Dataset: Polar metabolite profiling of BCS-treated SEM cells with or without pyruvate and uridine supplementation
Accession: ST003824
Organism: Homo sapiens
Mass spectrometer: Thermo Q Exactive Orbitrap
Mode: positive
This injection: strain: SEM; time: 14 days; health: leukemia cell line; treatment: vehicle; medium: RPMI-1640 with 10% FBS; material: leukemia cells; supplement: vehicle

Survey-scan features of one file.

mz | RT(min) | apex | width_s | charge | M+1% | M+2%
408.867 | 17.97 | 2.2e5 | 18 | - | - | -
712.250 | 17.97 | 2.2e5 | 16 | - | - | -
781.294 | 17.97 | 2.2e5 | 25 | - | - | -
441.295 | 17.97 | 2.2e5 | 22 | - | - | -
854.283 | 17.97 | 2.1e5 | 10 | 2 | 81 | -
168.938 | 17.97 | 2.0e5 | 7 | - | - | -
659.271 | 17.97 | 2.0e5 | 22 | - | - | -
266.943 | 17.97 | 2.0e5 | 9 | - | - | -
772.275 | 17.97 | 1.9e5 | 19 | - | - | -
553.311 | 17.97 | 1.8e5 | 12 | - | - | -
168.951 | 17.97 | 1.8e5 | 13 | - | - | -
185.114 | 17.97 | 1.8e5 | 29 | - | - | -
867.248 | 17.97 | 1.8e5 | 19 | - | - | -
169.979 | 17.97 | 1.7e5 | 31 | - | - | -
896.278 | 17.97 | 1.7e5 | 16 | - | - | -
602.346 | 17.97 | 1.6e5 | 12 | - | - | -
718.825 | 17.97 | 1.6e5 | 20 | - | - | -
82.026 | 17.97 | 1.3e5 | 22 | - | - | -
91.859 | 17.97 | 1.2e5 | 13 | - | - | -
940.739 | 17.97 | 1.2e5 | 12 | - | - | -
86.973 | 17.97 | 1.2e5 | 16 | - | - | -
77.640 | 17.97 | 1.2e5 | 25 | - | - | -
84.531 | 17.97 | 1.2e5 | 15 | - | - | -
100.751 | 17.97 | 1.0e5 | 12 | - | - | -
103.194 | 17.97 | 8.1e4 | 9 | - | - | -
970.738 | 18.00 | 5.5e5 | 19 | - | - | -
526.829 | 18.00 | 5.0e5 | 20 | - | - | -
877.738 | 18.00 | 4.7e5 | 13 | - | - | -
895.776 | 18.00 | 4.7e5 | 22 | - | - | -
762.756 | 18.00 | 4.5e5 | 19 | - | - | -
170.950 | 18.00 | 3.4e5 | 26 | - | - | -
606.292 | 18.00 | 3.0e5 | 18 | - | - | -
615.305 | 18.00 | 2.9e5 | 9 | - | - | -
497.853 | 18.00 | 2.9e5 | 18 | - | - | -
817.713 | 18.00 | 2.9e5 | 18 | - | - | -
73.196 | 18.00 | 2.8e5 | 19 | - | - | -
70.753 | 18.00 | 2.6e5 | 19 | - | - | -
921.705 | 18.00 | 2.6e5 | 19 | - | - | -
907.270 | 18.00 | 2.5e5 | 15 | - | - | -
666.317 | 18.00 | 2.5e5 | 19 | - | - | -
688.296 | 18.00 | 2.4e5 | 13 | - | - | -
213.145 | 18.00 | 2.4e5 | 25 | - | - | -
356.911 | 18.00 | 2.2e5 | 28 | - | - | -
644.334 | 18.00 | 2.1e5 | 22 | - | - | -
753.737 | 18.00 | 2.0e5 | 15 | - | - | -
372.906 | 18.00 | 2.0e5 | 19 | - | - | -
719.297 | 18.00 | 2.0e5 | 19 | - | - | -
898.250 | 18.00 | 1.8e5 | 18 | - | - | -
80.085 | 18.00 | 1.6e5 | 10 | - | - | -
909.242 | 18.00 | 1.6e5 | 22 | - | - | -
963.692 | 18.00 | 1.6e5 | 9 | - | - | -
102.974 | 18.00 | 1.5e5 | 28 | - | - | -
91.420 | 18.00 | 1.2e5 | 20 | - | - | -
70.315 | 18.00 | 1.2e5 | 22 | - | - | -
793.756 | 18.02 | 5.4e5 | 21 | - | - | -
128.993 | 18.02 | 4.6e5 | 15 | - | - | -
674.829 | 18.02 | 4.6e5 | 22 | - | - | -
398.882 | 18.02 | 4.3e5 | 20 | - | - | -
593.803 | 18.02 | 4.1e5 | 23 | - | - | -
128.962 | 18.02 | 4.0e5 | 23 | - | - | -
943.681 | 18.02 | 3.7e5 | 18 | - | - | -
941.709 | 18.02 | 3.6e5 | 16 | - | - | -
739.307 | 18.02 | 3.4e5 | 19 | - | - | -
750.293 | 18.02 | 3.0e5 | 10 | - | - | -
899.722 | 18.02 | 2.4e5 | 18 | - | - | -
528.852 | 18.02 | 2.3e5 | 22 | - | - | -
572.819 | 18.02 | 2.2e5 | 19 | - | - | -
803.278 | 18.02 | 2.1e5 | 19 | - | - | -
75.200 | 18.02 | 2.1e5 | 18 | - | - | -
551.339 | 18.02 | 2.0e5 | 15 | - | - | -
983.703 | 18.02 | 1.9e5 | 13 | - | - | -
700.789 | 18.02 | 1.8e5 | 25 | - | - | -
447.345 | 18.02 | 1.8e5 | 16 | - | - | -
730.289 | 18.02 | 1.8e5 | 23 | - | - | -
856.256 | 18.02 | 1.7e5 | 22 | 2 | 102 | -
741.279 | 18.02 | 1.5e5 | 12 | - | - | -
478.870 | 18.02 | 1.3e5 | 7 | - | - | -
149.117 | 18.02 | 1.1e5 | 36 | - | - | -
82.089 | 18.02 | 9.4e4 | 7 | - | - | -
202.180 | 18.02 | 8.8e4 | 10 | - | - | -
824.759 | 18.04 | 5.4e5 | 20 | - | - | -
169.949 | 18.04 | 4.8e5 | 28 | - | - | -
751.765 | 18.04 | 4.3e5 | 18 | - | - | -
487.866 | 18.04 | 4.2e5 | 20 | - | - | -
426.865 | 18.04 | 3.5e5 | 25 | - | - | -
316.919 | 18.04 | 3.4e5 | 22 | - | - | -
624.325 | 18.04 | 3.3e5 | 16 | - | - | -
837.715 | 18.04 | 3.3e5 | 19 | - | - | -
979.757 | 18.04 | 3.2e5 | 15 | - | - | -
315.904 | 18.04 | 2.4e5 | 23 | - | - | -
929.253 | 18.04 | 2.3e5 | 18 | 2 | 123 | -
582.336 | 18.04 | 2.3e5 | 15 | 2 | 72 | -
814.269 | 18.04 | 2.1e5 | 28 | - | - | -
708.806 | 18.04 | 2.1e5 | 12 | - | - | -
655.326 | 18.04 | 2.1e5 | 19 | - | - | -
885.787 | 18.04 | 1.9e5 | 22 | - | - | -
234.823 | 18.04 | 1.7e5 | 28 | - | - | -
528.886 | 18.04 | 1.4e5 | 26 | - | - | -
783.266 | 18.04 | 1.4e5 | 19 | - | - | -
626.283 | 18.04 | 1.2e5 | 16 | - | - | -
728.817 | 18.04 | 1.1e5 | 10 | - | - | -
82.527 | 18.04 | 9.1e4 | 18 | - | - | -
554.809 | 18.07 | 4.9e5 | 22 | - | - | -
784.728 | 18.07 | 4.1e5 | 16 | - | - | -
758.810 | 18.07 | 3.3e5 | 25 | - | - | -
960.249 | 18.07 | 3.0e5 | 18 | - | - | -
340.862 | 18.07 | 2.8e5 | 28 | - | - | -
792.286 | 18.07 | 2.8e5 | 25 | 2 | 73 | -
657.298 | 18.07 | 2.6e5 | 18 | - | - | -
168.953 | 18.07 | 2.5e5 | 15 | - | - | -
248.930 | 18.07 | 2.5e5 | 23 | - | - | -
413.857 | 18.07 | 2.5e5 | 13 | - | - | -
239.088 | 18.07 | 2.5e5 | 26 | - | - | -
865.275 | 18.07 | 2.4e5 | 22 | - | - | -
940.245 | 18.07 | 2.3e5 | 12 | - | - | -
971.239 | 18.07 | 2.3e5 | 19 | - | - | -
812.296 | 18.07 | 2.2e5 | 20 | - | - | -
261.130 | 18.07 | 2.0e5 | 15 | - | - | -
679.265 | 18.07 | 1.9e5 | 16 | - | - | -
111.055 | 18.07 | 1.8e5 | 28 | - | - | -
317.914 | 18.07 | 1.7e5 | 26 | - | - | -
635.315 | 18.07 | 1.7e5 | 20 | - | - | -
301.139 | 18.07 | 1.5e5 | 21 | - | - | -
210.942 | 18.07 | 1.4e5 | 18 | - | - | -
613.333 | 18.07 | 1.2e5 | 10 | - | - | -
331.207 | 18.07 | 1.2e5 | 34 | - | - | -
77.641 | 18.07 | 1.2e5 | 20 | - | - | -
315.935 | 18.07 | 1.1e5 | 15 | - | - | -
212.032 | 18.07 | 1.1e5 | 18 | - | - | -
699.788 | 18.09 | 4.1e5 | 21 | - | - | -
697.314 | 18.09 | 3.4e5 | 19 | - | - | -
234.076 | 18.09 | 2.8e5 | 37 | - | - | -
250.948 | 18.09 | 2.7e5 | 25 | - | - | -
844.713 | 18.09 | 2.3e5 | 12 | - | - | -
795.730 | 18.09 | 2.1e5 | 21 | - | - | -
142.966 | 18.09 | 1.8e5 | 25 | - | - | -
732.249 | 18.09 | 1.3e5 | 10 | - | - | -
624.825 | 18.09 | 1.2e5 | 7 | - | - | -
154.044 | 18.09 | 1.1e5 | 116 | - | - | -
418.869 | 18.09 | 1.1e5 | 13 | - | - | -
571.846 | 18.12 | 4.6e5 | 23 | - | - | -
466.853 | 18.12 | 2.8e5 | 25 | - | - | -
845.264 | 18.12 | 2.3e5 | 26 | - | - | -
298.920 | 18.12 | 1.8e5 | 31 | - | - | -
442.898 | 18.12 | 1.7e5 | 16 | - | - | -
402.894 | 18.12 | 1.3e5 | 9 | - | - | -
168.938 | 18.14 | 2.1e5 | 13 | - | - | -
213.109 | 18.14 | 9.6e4 | 9 | - | - | -
85.219 | 18.14 | 8.1e4 | 9 | - | - | -
378.877 | 18.17 | 1.4e5 | 13 | - | - | -
215.124 | 18.17 | 1.2e5 | 10 | - | - | -
226.904 | 18.17 | 9.2e4 | 9 | - | - | -
174.204 | 18.17 | 7.0e4 | 18 | - | - | -
172.152 | 18.19 | 1.1e5 | 113 | - | - | -
194.117 | 18.19 | 1.1e5 | 112 | - | - | -
106.971 | 18.19 | 1.0e5 | 6 | - | - | -
104.992 | 18.19 | 9.7e4 | 10 | - | - | -
89.107 | 18.19 | 7.8e4 | 16 | - | - | -
162.953 | 18.19 | 7.4e4 | 13 | - | - | -
150.026 | 18.22 | 1.6e5 | 115 | - | - | -
286.927 | 18.22 | 1.3e5 | 40 | - | - | -
308.884 | 18.22 | 6.4e4 | 10 | - | - | -
268.892 | 18.22 | 5.2e4 | 10 | - | - | -
172.096 | 18.22 | 5.1e4 | 109 | - | - | -
71.084 | 18.22 | 3.8e4 | 27 | - | - | -
292.907 | 18.24 | 1.1e5 | 22 | - | - | -
136.062 | 18.24 | 9.9e4 | 52 | - | - | -
280.161 | 18.24 | 6.7e4 | 107 | - | - | -
116.107 | 18.24 | 6.3e4 | 107 | - | - | -
128.970 | 18.26 | 9.2e4 | 7 | - | - | -
178.122 | 18.26 | 7.2e4 | 109 | - | - | -
610.177 | 18.26 | 5.8e4 | 106 | - | - | -
139.075 | 18.26 | 5.3e4 | 106 | - | - | -
253.179 | 18.26 | 5.0e4 | 106 | - | - | -
788.781 | 18.26 | 4.3e4 | 7 | - | - | -
78.955 | 18.29 | 4.2e5 | 6 | - | - | -
115.123 | 18.29 | 1.4e5 | 455 | - | - | -
141.091 | 18.29 | 6.2e4 | 107 | - | - | -
421.319 | 18.29 | 5.7e4 | 29 | - | - | -
205.190 | 18.29 | 5.6e4 | 63 | - | - | -
206.942 | 18.29 | 4.3e4 | 9 | - | - | -
146.165 | 18.31 | 5.7e5 | 112 | - | - | -
670.799 | 18.31 | 1.2e5 | 12 | - | - | -
502.811 | 18.34 | 3.7e5 | 9 | - | - | -
568.780 | 18.34 | 3.7e5 | 11 | - | - | -
170.096 | 18.34 | 1.9e5 | 120 | - | - | -
330.875 | 18.34 | 1.6e5 | 11 | - | - | -
502.837 | 18.34 | 1.5e5 | 12 | - | - | -
546.802 | 18.34 | 1.5e5 | 9 | - | - | -
608.800 | 18.34 | 1.4e5 | 9 | - | - | -
586.818 | 18.34 | 1.3e5 | 8 | - | - | -
652.762 | 18.34 | 1.2e5 | 9 | - | - | -
692.776 | 18.34 | 1.2e5 | 6 | - | - | -
436.838 | 18.34 | 1.1e5 | 11 | - | - | -
159.185 | 18.34 | 1.1e5 | 116 | - | - | -
736.743 | 18.34 | 1.0e5 | 8 | - | - | -
542.856 | 18.34 | 1.0e5 | 12 | - | - | -
144.920 | 18.34 | 1.0e5 | 6 | - | - | -
536.164 | 18.34 | 8.7e4 | 112 | 1 | 54 | -
648.816 | 18.34 | 7.3e4 | 9 | - | - | -
74.060 | 18.34 | 6.8e4 | 109 | - | - | -
842.703 | 18.34 | 6.4e4 | 6 | - | - | -
820.725 | 18.34 | 5.8e4 | 6 | - | - | -
100.075 | 18.34 | 5.7e4 | 109 | - | - | -
71.085 | 18.34 | 4.8e4 | 104 | - | - | -
139.050 | 18.34 | 4.7e4 | 103 | - | - | -
96.044 | 18.34 | 4.4e4 | 36 | - | - | -
121.086 | 18.34 | 4.1e4 | 106 | - | - | -
150.127 | 18.34 | 4.1e4 | 39 | - | - | -
758.721 | 18.34 | 3.6e4 | 6 | - | - | -
748.763 | 18.34 | 3.6e4 | 9 | - | - | -
334.872 | 18.36 | 5.5e5 | 11 | - | - | -
224.912 | 18.36 | 3.5e5 | 11 | - | - | -
418.854 | 18.36 | 3.0e5 | 11 | - | - | -
440.836 | 18.36 | 2.4e5 | 11 | - | - | -
312.890 | 18.36 | 2.1e5 | 11 | - | - | -
674.739 | 18.36 | 1.8e5 | 9 | - | - | -
524.818 | 18.36 | 1.8e5 | 8 | - | - | -
268.901 | 18.36 | 1.8e5 | 11 | - | - | -
480.854 | 18.36 | 1.7e5 | 12 | - | - | -
608.774 | 18.36 | 1.6e5 | 9 | - | - | -
630.778 | 18.36 | 1.5e5 | 9 | - | - | -
714.760 | 18.36 | 9.5e4 | 9 | - | - | -
107.070 | 18.36 | 6.7e4 | 106 | - | - | -
86.060 | 18.36 | 6.6e4 | 109 | - | - | -
153.091 | 18.36 | 6.6e4 | 107 | - | - | -
798.741 | 18.36 | 6.5e4 | 6 | - | - | -
296.130 | 18.36 | 6.3e4 | 103 | - | - | -
200.128 | 18.36 | 4.6e4 | 100 | - | - | -
114.110 | 18.36 | 3.6e4 | 101 | - | - | -
137.096 | 18.36 | 3.5e4 | 103 | - | - | -
478.792 | 18.39 | 2.8e5 | 8 | - | - | -
584.755 | 18.39 | 1.9e5 | 9 | - | - | -
186.917 | 18.39 | 1.3e5 | 12 | - | - | -
228.909 | 18.39 | 1.1e5 | 12 | - | - | -
396.871 | 18.39 | 9.5e4 | 9 | - | - | -
624.744 | 18.39 | 8.2e4 | 6 | - | - | -
646.753 | 18.39 | 7.1e4 | 8 | - | - | -
562.772 | 18.39 | 6.9e4 | 8 | - | - | -
690.715 | 18.39 | 6.7e4 | 6 | - | - | -
730.736 | 18.39 | 5.4e4 | 6 | - | - | -
261.241 | 18.39 | 3.9e4 | 98 | - | - | -
198.148 | 18.39 | 3.8e4 | 100 | - | - | -
412.820 | 18.42 | 4.0e5 | 9 | - | - | -
518.785 | 18.42 | 1.7e5 | 8 | - | - | -
456.810 | 18.42 | 1.5e5 | 8 | - | - | -
434.828 | 18.42 | 1.4e5 | 9 | - | - | -
600.729 | 18.42 | 1.2e5 | 8 | - | - | -
239.148 | 18.42 | 1.2e5 | 113 | - | - | -
144.921 | 18.42 | 1.1e5 | 12 | - | - | -
496.829 | 18.42 | 9.3e4 | 9 | - | - | -
518.810 | 18.42 | 8.5e4 | 8 | - | - | -
374.825 | 18.42 | 7.7e4 | 12 | - | - | -
540.793 | 18.42 | 6.2e4 | 6 | - | - | -
558.826 | 18.42 | 6.0e4 | 9 | - | - | -
412.845 | 18.42 | 5.9e4 | 11 | - | - | -
602.791 | 18.42 | 5.4e4 | 12 | - | - | -
158.117 | 18.42 | 4.4e4 | 101 | - | - | -
724.726 | 18.42 | 4.1e4 | 9 | - | - | -
702.743 | 18.42 | 3.8e4 | 9 | - | - | -
222.916 | 18.42 | 3.8e4 | 11 | - | - | -
138.091 | 18.42 | 3.6e4 | 101 | - | - | -
350.846 | 18.44 | 2.5e5 | 11 | - | - | -
494.766 | 18.44 | 2.2e5 | 9 | - | - | -
308.854 | 18.44 | 1.5e5 | 11 | - | - | -
534.759 | 18.44 | 1.1e5 | 11 | - | - | -
472.784 | 18.44 | 8.5e4 | 9 | - | - | -
240.885 | 18.44 | 8.3e4 | 12 | - | - | -
512.802 | 18.44 | 7.8e4 | 11 | - | - | -
574.801 | 18.44 | 6.0e4 | 8 | - | - | -
414.818 | 18.44 | 5.9e4 | 8 | - | - | -
640.745 | 18.44 | 5.6e4 | 9 | - | - | -
430.791 | 18.44 | 5.3e4 | 8 | - | - | -
578.747 | 18.44 | 5.3e4 | 11 | - | - | -
534.784 | 18.44 | 5.0e4 | 9 | - | - | -
196.937 | 18.44 | 4.9e4 | 11 | - | - | -
496.764 | 18.44 | 4.6e4 | 9 | - | - | -
700.681 | 18.44 | 4.3e4 | 8 | - | - | -
556.764 | 18.44 | 4.3e4 | 8 | - | - | -
678.698 | 18.44 | 4.1e4 | 8 | - | - | -
279.092 | 18.44 | 3.9e4 | 100 | - | - | -
640.718 | 18.44 | 3.8e4 | 11 | - | - | -
212.149 | 18.44 | 3.8e4 | 95 | - | - | -
596.783 | 18.44 | 3.7e4 | 9 | - | - | -
310.221 | 18.44 | 3.6e4 | 29 | - | - | -
284.875 | 18.44 | 3.6e4 | 9 | - | - | -
133.086 | 18.44 | 3.5e4 | 101 | - | - | -
388.801 | 18.47 | 3.7e5 | 11 | - | - | -
428.793 | 18.47 | 2.7e5 | 11 | - | - | -
202.891 | 18.47 | 1.9e5 | 12 | - | - | -
510.740 | 18.47 | 1.6e5 | 9 | - | - | -
324.828 | 18.47 | 1.5e5 | 11 | - | - | -
450.802 | 18.47 | 1.2e5 | 11 | - | - | -
328.864 | 18.47 | 9.4e4 | 12 | - | - | -
488.758 | 18.47 | 9.3e4 | 9 | - | - | -
244.883 | 18.47 | 9.1e4 | 12 | - | - | -
390.799 | 18.47 | 7.2e4 | 9 | - | - | -
616.700 | 18.47 | 6.7e4 | 9 | - | - | -
550.733 | 18.47 | 6.5e4 | 8 | - | - | -
393.288 | 18.47 | 6.4e4 | 107 | - | - | -
428.818 | 18.47 | 6.3e4 | 11 | - | - | -
594.722 | 18.47 | 5.5e4 | 8 | - | - | -
656.719 | 18.47 | 5.4e4 | 8 | - | - | -
252.996 | 18.47 | 4.9e4 | 106 | - | - | -
160.892 | 18.47 | 4.4e4 | 9 | - | - | -
718.717 | 18.47 | 4.3e4 | 6 | - | - | -
634.736 | 18.47 | 3.8e4 | 6 | - | - | -
366.819 | 18.49 | 2.0e5 | 12 | - | - | -
444.768 | 18.49 | 1.6e5 | 11 | - | - | -
80.953 | 18.49 | 1.6e5 | 20 | - | - | -
526.714 | 18.49 | 1.3e5 | 9 | - | - | -
528.777 | 18.49 | 8.2e4 | 9 | - | - | -
160.908 | 18.49 | 6.7e4 | 9 | - | - | -
512.738 | 18.49 | 5.5e4 | 8 | - | - | -
672.694 | 18.49 | 5.3e4 | 6 | - | - | -
368.817 | 18.49 | 5.0e4 | 8 | - | - | -
446.766 | 18.49 | 4.8e4 | 8 | - | - | -
710.647 | 18.49 | 4.4e4 | 8 | - | - | -
290.268 | 18.49 | 3.5e4 | 103 | - | - | -
404.775 | 18.52 | 2.8e5 | 9 | - | - | -
340.802 | 18.52 | 1.2e5 | 14 | - | - | -
466.775 | 18.52 | 9.5e4 | 11 | - | - | -
444.793 | 18.52 | 9.2e4 | 11 | - | - | -
176.869 | 18.52 | 9.1e4 | 19 | - | - | -
504.733 | 18.52 | 7.7e4 | 11 | - | - | -
406.773 | 18.52 | 7.7e4 | 9 | - | - | -
156.945 | 18.52 | 6.1e4 | 15 | - | - | -
606.750 | 18.52 | 6.0e4 | 26 | - | - | -
164.897 | 18.52 | 5.8e4 | 14 | - | - | -
566.729 | 18.52 | 5.5e4 | 11 | - | - | -
590.776 | 18.52 | 5.2e4 | 9 | - | - | -
628.728 | 18.52 | 4.5e4 | 11 | - | - | -
243.980 | 18.52 | 4.4e4 | 20 | - | - | -
750.662 | 18.52 | 4.3e4 | 9 | - | - | -
176.866 | 18.52 | 4.2e4 | 6 | - | - | -
650.711 | 18.52 | 4.1e4 | 9 | - | - | -
212.911 | 18.52 | 4.0e4 | 19 | - | - | -
648.649 | 18.52 | 4.0e4 | 11 | - | - | -
544.687 | 18.52 | 3.7e4 | 25 | - | - | -
179.127 | 18.52 | 3.7e4 | 28 | - | - | -
626.665 | 18.52 | 3.5e4 | 9 | - | - | -
322.856 | 18.52 | 3.5e4 | 11 | - | - | -
338.804 | 18.54 | 3.9e5 | 15 | - | - | -
260.857 | 18.54 | 2.0e5 | 17 | - | - | -
382.793 | 18.54 | 1.8e5 | 15 | - | - | -
250.050 | 18.54 | 1.7e5 | 35 | - | - | -
218.865 | 18.54 | 1.7e5 | 17 | - | - | -
460.742 | 18.54 | 1.1e5 | 14 | - | - | -
160.895 | 18.54 | 1.1e5 | 9 | - | - | -
542.689 | 18.54 | 9.6e4 | 15 | - | - | -
344.838 | 18.54 | 9.4e4 | 15 | - | - | -
429.237 | 18.54 | 6.3e4 | 28 | - | - | -
384.791 | 18.54 | 5.7e4 | 15 | - | - | -
528.712 | 18.54 | 5.2e4 | 9 | - | - | -
666.686 | 18.54 | 5.0e4 | 12 | - | - | -
462.740 | 18.54 | 4.7e4 | 11 | - | - | -
420.749 | 18.57 | 1.7e5 | 25 | - | - | -
160.908 | 18.57 | 8.0e4 | 15 | - | - | -
544.752 | 18.57 | 7.2e4 | 26 | - | - | -
682.656 | 18.57 | 6.0e4 | 22 | - | - | -
124.087 | 18.57 | 5.5e4 | 107 | - | - | -
766.637 | 18.57 | 5.3e4 | 23 | - | - | -
262.855 | 18.57 | 4.7e4 | 15 | - | - | -
604.687 | 18.57 | 4.0e4 | 19 | - | - | -
478.714 | 18.57 | 3.9e4 | 25 | - | - | -
238.890 | 18.57 | 3.8e4 | 25 | - | - | -
96.927 | 18.59 | 5.2e5 | 19 | - | - | -
300.810 | 18.59 | 2.9e5 | 20 | - | - | -
354.778 | 18.59 | 2.7e5 | 22 | - | - | -
232.841 | 18.59 | 2.7e5 | 17 | - | - | -
276.830 | 18.59 | 2.4e5 | 16 | - | - | -
398.767 | 18.59 | 1.6e5 | 22 | - | - | -
376.785 | 18.59 | 1.3e5 | 17 | - | - | -
180.871 | 18.59 | 1.3e5 | 17 | - | - | -
360.812 | 18.59 | 1.0e5 | 22 | - | - | -
138.919 | 18.59 | 9.7e4 | 22 | - | - | -
234.839 | 18.59 | 9.2e4 | 17 | - | - | -
460.768 | 18.59 | 8.9e4 | 22 | - | - | -
482.750 | 18.59 | 8.1e4 | 25 | - | - | -
520.707 | 18.59 | 7.6e4 | 22 | - | - | -
476.716 | 18.59 | 7.2e4 | 25 | - | - | -
558.659 | 18.59 | 6.8e4 | 23 | - | - | -
644.703 | 18.59 | 6.3e4 | 23 | - | - | -
172.919 | 18.59 | 5.9e4 | 23 | - | - | -
422.747 | 18.59 | 5.6e4 | 26 | - | - | -
400.765 | 18.59 | 5.5e4 | 20 | - | - | -
782.611 | 18.59 | 4.9e4 | 19 | - | - | -
254.864 | 18.59 | 4.3e4 | 22 | - | - | -
620.658 | 18.59 | 4.1e4 | 23 | - | - | -
293.195 | 18.59 | 4.0e4 | 101 | - | - | -
278.828 | 18.62 | 6.9e4 | 14 | - | - | -
536.681 | 18.62 | 6.4e4 | 19 | - | - | -
176.867 | 18.62 | 6.2e4 | 11 | - | - | -
330.007 | 18.62 | 4.4e4 | 106 | - | - | -
500.722 | 18.62 | 3.6e4 | 17 | - | - | -
436.723 | 18.65 | 1.2e5 | 22 | - | - | -
560.722 | 18.65 | 8.5e4 | 22 | - | - | -
622.720 | 18.65 | 7.3e4 | 20 | - | - | -
660.677 | 18.65 | 6.2e4 | 20 | - | - | -
492.690 | 18.65 | 5.0e4 | 19 | - | - | -
